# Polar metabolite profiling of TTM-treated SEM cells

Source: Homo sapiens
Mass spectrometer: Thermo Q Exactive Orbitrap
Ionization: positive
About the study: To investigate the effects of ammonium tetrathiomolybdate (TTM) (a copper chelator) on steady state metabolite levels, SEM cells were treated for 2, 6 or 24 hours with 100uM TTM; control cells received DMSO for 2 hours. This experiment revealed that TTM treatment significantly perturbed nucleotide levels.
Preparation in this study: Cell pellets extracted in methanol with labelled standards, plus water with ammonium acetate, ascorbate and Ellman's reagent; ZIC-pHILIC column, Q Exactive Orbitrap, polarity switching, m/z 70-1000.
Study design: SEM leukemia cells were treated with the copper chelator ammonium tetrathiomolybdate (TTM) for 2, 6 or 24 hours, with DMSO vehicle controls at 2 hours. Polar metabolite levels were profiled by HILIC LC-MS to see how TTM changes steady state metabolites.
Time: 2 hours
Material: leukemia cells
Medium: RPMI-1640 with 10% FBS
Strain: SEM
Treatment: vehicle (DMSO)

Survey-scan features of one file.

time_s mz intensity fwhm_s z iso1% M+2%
451 325.104 2.3e5 30 - - -
451 164.056 1.9e5 23 - - -
451 413.141 1.7e5 13 - - -
451 360.130 1.6e5 15 - - -
452 148.061 7.0e5 25 - - -
452 122.082 2.9e5 18 - - -
452 389.120 1.7e5 18 - - -
452 416.120 1.6e5 18 - - -
452 214.100 1.6e5 8 - - -
452 329.098 1.6e5 20 - - -
452 340.104 1.5e5 22 - - -
452 317.135 1.4e5 9 - - -
453 174.040 7.4e5 31 - - -
453 158.082 3.5e5 30 - - -
453 116.075 3.2e5 22 - - -
453 441.272 3.0e5 119 - - -
453 316.065 2.5e5 22 - - -
453 264.072 2.4e5 28 - - -
453 147.029 2.2e5 31 - - -
453 327.130 1.8e5 13 - - -
453 261.072 1.6e5 37 - - -
453 116.077 1.4e5 10 - - -
453 370.114 1.3e5 15 - - -
454 308.157 3.0e5 27 - - -
454 216.049 2.1e5 27 - - -
454 136.022 1.9e5 48 - - -
454 277.112 1.4e5 10 - - -
454 317.086 1.4e5 15 - - -
456 236.015 7.2e5 28 - - -
456 248.113 4.8e5 84 - - -
456 160.134 4.5e5 14 - - -
456 117.114 2.8e5 27 - - -
456 197.056 2.0e5 65 - - -
456 251.989 2.0e5 13 - - -
456 224.103 1.7e5 14 - - -
456 308.078 1.5e5 7 - - -
458 176.129 6.3e5 15 - - -
458 293.107 3.7e5 69 - - -
458 211.108 2.9e5 22 - - -
458 259.140 1.8e5 7 - - -
458 203.075 1.5e5 14 - - -
459 177.087 4.0e5 24 - - -
459 466.157 1.7e5 17 - - -
460 246.109 7.8e5 16 - - -
460 316.114 3.1e5 18 - - -
460 317.048 2.3e5 13 - - -
460 312.071 2.2e5 38 - - -
460 438.125 1.7e5 32 - - -
460 434.130 1.7e5 24 - - -
460 166.098 1.7e5 17 - - -
460 253.104 1.4e5 12 - - -
461 255.098 9.5e5 38 - - -
461 230.028 8.7e5 29 - - -
461 245.114 7.0e5 27 - - -
461 144.102 5.9e5 15 - - -
461 318.081 5.4e5 21 - - -
461 89.035 5.3e5 12 - - -
461 287.077 5.0e5 22 - - -
461 208.046 4.4e5 33 - - -
461 194.085 3.2e5 121 - - -
461 277.090 3.0e5 10 - - -
461 258.060 2.7e5 30 - - -
461 116.068 2.5e5 18 - - -
461 398.130 2.3e5 27 - - -
461 396.151 2.2e5 29 - - -
461 135.102 2.2e5 176 - - -
461 402.104 2.1e5 36 - - -
461 324.110 1.8e5 7 - - -
461 250.051 1.7e5 28 - - -
461 176.056 1.7e5 20 - - -
461 202.119 1.6e5 23 - - -
461 138.076 1.6e5 15 - - -
461 335.145 1.6e5 21 - - -
461 139.039 1.6e5 8 - - -
461 275.076 1.5e5 7 - - -
461 193.061 1.5e5 13 - - -
461 308.134 1.3e5 17 - - -
462 403.086 3.5e5 25 - - -
463 116.144 2.2e5 64 - - -
463 336.093 1.5e5 9 - - -
463 157.050 1.3e5 10 - - -
465 345.093 2.6e5 32 - - -
465 355.065 1.5e5 13 - - -
465 122.060 1.4e5 16 - - -
465 391.088 1.4e5 9 - - -
466 194.118 7.7e5 706 - - -
466 354.140 2.2e5 35 - - -
466 331.065 2.1e5 22 - - -
466 128.144 1.6e5 9 - - -
466 426.125 1.6e5 8 - - -
466 125.035 1.5e5 10 - - -
466 396.115 1.4e5 12 - - -
467 112.040 8.5e5 55 - - -
467 218.114 4.2e5 16 - - -
467 345.081 3.2e5 23 - - -
467 195.038 3.0e5 22 - - -
467 302.099 3.0e5 13 - - -
467 186.197 2.7e5 98 - - -
467 161.056 2.2e5 9 - - -
467 338.145 2.2e5 28 - - -
